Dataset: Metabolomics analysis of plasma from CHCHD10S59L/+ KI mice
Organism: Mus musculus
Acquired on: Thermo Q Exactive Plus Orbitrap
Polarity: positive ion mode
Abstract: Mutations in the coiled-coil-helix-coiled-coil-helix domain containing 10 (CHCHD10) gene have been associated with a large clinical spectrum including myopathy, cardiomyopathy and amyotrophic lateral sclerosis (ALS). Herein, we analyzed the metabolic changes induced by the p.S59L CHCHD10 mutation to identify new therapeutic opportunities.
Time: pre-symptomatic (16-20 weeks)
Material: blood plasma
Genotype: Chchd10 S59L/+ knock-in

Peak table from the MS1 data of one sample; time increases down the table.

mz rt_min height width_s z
732.447 8.59 5.4e5 5 1
676.421 8.60 2.5e6 5 1
808.573 8.60 4.1e5 11 1
74.097 8.61 1.0e6 20 1
639.413 8.61 1.0e6 3 1
661.396 8.61 8.3e5 3 -
638.405 8.61 5.1e5 3 -
622.410 8.61 1.4e6 5 -
86.061 8.62 6.2e5 7 -
646.410 8.65 1.8e6 5 1
589.434 8.65 2.5e6 4 1
611.416 8.65 2.1e6 4 1
634.410 8.65 1.2e6 4 1
731.609 8.65 1.1e6 4 1
627.390 8.65 3.7e5 4 1
729.593 8.67 1.4e6 4 1
624.389 8.67 7.0e5 4 1
718.432 8.67 4.1e5 6 -
84.082 8.68 1.6e6 4 1
525.191 8.68 1.5e6 7 1
112.076 8.70 6.0e5 17 -
259.166 8.71 5.2e5 4 1
114.067 8.71 4.5e5 2 -
202.119 8.71 1.2e6 9 1
678.437 8.72 1.1e6 5 1
61.041 8.72 5.4e5 8 -
120.102 8.72 4.5e5 8 -
85.029 8.72 3.8e5 4 -
74.061 8.72 6.7e5 10 -
114.092 8.72 5.2e5 8 -
173.129 8.72 4.5e5 5 -
648.425 8.72 3.8e5 10 -
620.394 8.74 2.2e6 4 1
650.441 8.74 8.3e5 5 1
86.061 8.74 6.2e5 5 -
524.336 8.75 5.0e5 4 1
278.187 8.75 4.1e5 4 1
127.051 8.75 1.1e6 5 -
552.367 8.75 6.6e5 3 1
72.082 8.76 1.1e6 22 -
90.056 8.76 3.9e5 6 -
170.118 8.76 4.7e5 6 -
81.046 8.76 4.5e5 6 -
189.087 8.76 4.2e5 5 -
171.077 8.76 3.9e5 4 -
173.092 8.76 3.9e5 6 -
111.056 8.76 3.7e5 7 -
86.061 8.78 5.5e5 3 -
61.041 8.80 5.3e5 8 -
705.584 8.80 2.0e6 5 -
741.533 8.80 1.4e6 4 1
184.074 8.80 1.3e6 7 1
660.388 8.80 6.1e5 3 1
304.176 8.80 3.7e5 5 1
725.559 8.81 2.4e6 4 1
676.361 8.81 4.8e5 3 1
610.374 8.81 3.7e5 4 1
666.472 8.82 1.3e6 4 1
723.544 8.82 1.1e6 3 1
739.518 8.82 8.0e5 3 1
118.062 8.84 2.4e6 4 1
494.325 8.84 6.7e5 5 1
134.019 8.84 5.6e5 5 -
664.420 8.84 5.3e5 6 -
608.394 8.85 1.1e6 4 1
215.114 8.85 9.1e5 4 1
321.063 8.85 5.1e5 4 1
644.392 8.85 2.4e6 4 1
660.365 8.85 1.6e6 4 1
644.335 8.85 5.1e5 4 -
711.544 8.86 6.3e5 3 1
831.589 8.86 3.9e5 3 1
162.076 8.87 2.1e6 5 -
628.360 8.87 7.6e5 4 1
636.389 8.88 1.4e6 5 1
116.038 8.88 6.3e5 2 -
86.061 8.89 6.2e5 5 -
650.440 8.89 5.3e5 5 -
624.388 8.89 5.3e5 3 1
160.035 8.89 1.2e6 2 -
114.067 8.89 5.9e5 42 -
70.072 8.89 4.5e5 1 -
74.061 8.91 5.5e5 8 -
638.276 8.91 4.7e5 6 1
204.098 8.91 1.5e6 3 -
675.546 8.91 1.2e6 4 -
299.172 8.91 7.0e5 2 1
330.203 8.91 6.1e5 4 1
68.050 8.92 4.7e5 4 -
117.068 8.92 1.5e6 5 1
492.308 8.92 6.9e5 3 1
86.061 8.92 6.7e5 2 -
680.416 8.92 4.9e5 3 -
658.410 8.92 3.7e5 5 -
676.549 8.93 4.2e5 4 1
620.394 8.94 2.3e6 5 1
61.041 8.94 6.5e5 6 -
176.067 8.96 9.3e5 5 1
302.208 8.96 6.9e5 4 1
524.336 8.96 4.5e5 4 -
